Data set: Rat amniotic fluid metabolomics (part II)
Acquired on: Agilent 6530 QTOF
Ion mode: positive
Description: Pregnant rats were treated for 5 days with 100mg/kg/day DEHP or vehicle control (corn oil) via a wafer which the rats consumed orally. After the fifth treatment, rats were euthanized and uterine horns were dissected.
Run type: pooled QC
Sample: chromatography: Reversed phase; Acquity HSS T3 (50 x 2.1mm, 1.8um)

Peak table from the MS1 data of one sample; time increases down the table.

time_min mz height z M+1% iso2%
0.47 141.005 3.8e3 - - -
0.48 143.997 1.1e4 - - -
0.48 188.918 6.1e3 - - -
0.48 318.877 4.2e3 - - -
0.49 81.521 4.2e3 - - -
0.49 213.967 4.0e3 - - -
0.49 302.899 4.0e3 - - -
0.49 129.980 3.1e4 - - -
0.49 182.964 2.2e4 - - -
0.49 117.998 1.6e4 - - -
0.49 97.484 1.3e4 - - -
0.49 88.953 1.1e4 - - -
0.49 105.474 7.6e3 - - -
0.49 171.993 5.1e3 - - -
0.49 118.500 4.0e3 - - -
0.50 265.015 2.3e4 - - -
0.50 442.879 1.8e4 1 38 41
0.50 128.015 1.4e4 - - -
0.50 130.967 1.2e4 - - -
0.50 66.019 9.9e3 - - -
0.50 218.912 9.0e3 - - -
0.50 68.983 8.1e3 - - -
0.50 114.988 8.1e3 - - -
0.50 266.018 7.6e3 - - -
0.50 184.961 7.5e3 - - -
0.50 183.964 6.4e3 - - -
0.50 142.034 6.4e3 - - -
0.50 216.934 6.1e3 - - -
0.50 401.878 4.5e3 - - -
0.50 393.877 4.0e3 2 43 -
0.51 312.921 1.5e4 1 34 37
0.51 474.833 1.4e4 - - -
0.51 398.905 1.0e4 1 43 54
0.51 572.836 9.7e3 - - -
0.51 414.884 9.5e3 1 37 54
0.51 267.014 8.4e3 - - -
0.51 588.814 7.6e3 - - -
0.51 284.926 6.3e3 1 31 51
0.51 369.924 5.6e3 - - -
0.51 353.947 4.5e3 - - -
